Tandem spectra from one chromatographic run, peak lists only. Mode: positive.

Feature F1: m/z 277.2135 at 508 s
81.068	8
87.047	9
101.957	7
102.062	8
107.090	10
115.056	13
117.069	6
121.027	28
121.043	9
129.067	10
130.087	9
133.970	7
149.025	100
149.105	9
150.024	6
151.014	6
152.947	8
155.087	17
155.934	11
168.092	7
179.082	8
194.101	8
201.047	9
203.118	9
203.884	9
205.102	17
205.194	11
212.175	8
217.108	7
219.057	8
219.861	8
221.039	7
224.013	6
233.137	6
233.896	6
259.912	7

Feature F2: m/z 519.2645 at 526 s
119.090	12
137.062	9
162.101	10
177.134	13
180.115	10
184.895	11
185.888	9
209.158	13
213.153	10
215.146	9
223.093	8
251.048	19
251.090	12
255.103	9
259.135	9
267.132	9
281.919	9
288.154	10
295.154	8
301.213	8
307.109	20
309.235	8
315.195	9
327.251	10
351.232	9
363.177	20
363.243	8
364.177	20
376.019	9
401.300	10
449.753	9
472.309	9
483.835	8
494.837	9
517.473	11
519.263	100

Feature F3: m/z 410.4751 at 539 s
95.104	9
113.094	9
157.003	10
166.067	8
175.025	7
176.989	8
183.073	7
184.080	11
184.890	7
184.991	7
185.012	10
187.005	16
189.002	9
189.125	12
191.115	7
206.914	8
207.032	8
214.069	8
215.765	7
229.168	7
234.900	8
244.300	9
246.202	10
250.881	7
252.909	8
264.269	7
271.171	7
310.741	9
324.232	7
330.963	7
359.297	9
363.234	7
366.142	8
366.248	7
395.332	8
410.475	100

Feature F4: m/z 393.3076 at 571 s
64.979	4
112.050	3
118.971	4
133.105	3
135.124	7
148.954	4
149.028	100
150.030	11
150.062	4
158.085	4
159.082	3
164.113	4
167.036	6
167.067	3
168.065	4
174.113	4
175.151	3
189.165	3
190.907	4
196.072	4
205.203	3
221.122	4
230.157	4
231.147	3
233.912	4
249.184	4
263.124	4
268.289	4
271.172	3
299.920	3
305.297	5
327.880	4
347.242	4
349.246	3
391.258	4
393.307	19

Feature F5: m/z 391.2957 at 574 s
85.067	5
95.089	5
109.101	5
114.100	5
116.077	6
121.030	5
121.104	6
126.093	5
131.843	5
139.084	4
149.029	100
150.031	12
150.143	5
157.068	5
159.132	4
163.112	5
167.040	4
169.055	5
172.106	7
181.166	5
184.888	4
193.094	4
197.098	4
205.084	5
235.100	4
259.212	4
260.257	5
263.148	4
267.100	5
273.177	5
275.280	5
356.371	5
357.268	4
365.278	4
389.269	6
389.316	5

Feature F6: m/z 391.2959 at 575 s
68.898	6
80.954	7
109.113	7
111.042	6
111.091	9
121.071	6
123.080	7
127.055	7
144.072	8
147.049	7
147.078	8
149.029	100
158.970	7
163.117	7
167.041	6
184.893	8
185.105	6
194.875	7
195.108	6
223.060	8
225.920	6
233.129	8
262.945	7
279.163	6
291.166	8
297.273	7
336.151	6
343.859	8
363.279	8
364.258	6
377.047	6
388.410	6
389.265	8
389.314	11
389.348	17
391.291	13

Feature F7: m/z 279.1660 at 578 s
81.070	8
87.046	8
91.062	9
96.055	6
101.065	6
105.073	10
109.071	6
115.060	9
117.074	15
121.032	20
129.077	11
141.074	9
149.029	100
150.033	14
155.089	8
172.097	7
173.132	6
179.089	8
180.098	6
181.793	6
191.091	14
192.094	6
201.051	9
204.104	11
205.088	7
207.127	6
211.918	6
214.123	7
216.916	8
218.118	13
219.066	12
231.127	7
233.141	9
233.180	7
234.128	8
259.132	6

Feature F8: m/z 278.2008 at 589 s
81.033	8
87.048	25
97.067	10
105.044	11
105.074	7
115.057	6
117.077	16
121.035	7
123.081	6
127.117	9
141.073	10
148.100	10
149.030	100
149.058	11
150.032	15
150.049	7
155.088	6
167.038	10
169.105	7
172.047	7
172.104	8
173.057	9
173.107	10
178.087	7
190.086	17
191.094	21
201.051	17
203.093	14
204.110	8
216.101	9
217.114	8
218.113	13
219.068	16
219.119	15
233.137	16
276.117	6

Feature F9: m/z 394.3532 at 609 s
51.052	1
90.978	1
90.994	1
105.075	1
132.078	1
132.998	1
134.100	23
135.005	1
135.102	6
136.125	1
137.101	1
149.027	1
158.976	1
160.860	1
170.098	1
182.112	1
190.913	1
210.084	1
213.048	1
226.073	1
230.136	1
231.232	1
234.116	1
236.152	1
246.125	1
251.176	2
251.925	1
281.168	1
313.213	2
322.258	11
323.261	6
323.725	1
329.213	1
329.257	1
357.146	1
394.353	100

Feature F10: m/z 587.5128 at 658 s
81.027	9
95.078	10
114.064	12
120.981	7
133.087	7
133.971	8
158.960	8
161.117	7
175.096	7
189.038	8
197.116	7
213.001	7
215.111	8
217.070	7
217.156	8
245.131	8
255.100	7
262.952	7
267.111	7
284.278	8
289.121	8
297.111	7
306.123	7
315.169	9
321.177	7
343.142	8
355.955	8
372.901	7
374.115	9
405.229	9
418.220	21
451.136	8
474.283	26
530.345	12
585.704	7
587.513	100

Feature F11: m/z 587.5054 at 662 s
89.056	6
90.970	6
135.077	6
148.922	4
148.976	10
150.989	5
172.083	6
176.993	5
181.068	5
186.984	5
190.910	5
199.118	5
201.083	5
210.173	5
213.002	11
218.913	6
219.045	5
241.072	4
247.184	5
259.071	6
271.070	6
284.933	6
291.208	5
327.205	5
333.211	5
335.014	5
337.167	5
365.078	5
373.201	6
383.894	7
428.124	5
437.681	5
544.451	5
576.251	6
585.449	9
587.507	100

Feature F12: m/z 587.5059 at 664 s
80.107	8
90.973	10
121.069	7
133.076	9
139.135	10
144.093	7
146.995	8
148.927	7
158.954	8
162.932	7
163.034	9
174.099	13
181.935	9
186.101	8
226.928	7
248.072	7
254.087	8
255.042	9
259.118	7
267.110	8
278.815	8
284.251	7
294.950	8
300.121	7
307.093	7
313.838	8
315.164	11
339.210	7
352.973	11
381.048	7
400.990	8
451.110	7
477.048	8
503.234	8
585.457	7
587.505	100

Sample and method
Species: Homo sapiens
MS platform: maXis
Method: RPLC positive mode, maXis impact HD
Material: breast milk
Project: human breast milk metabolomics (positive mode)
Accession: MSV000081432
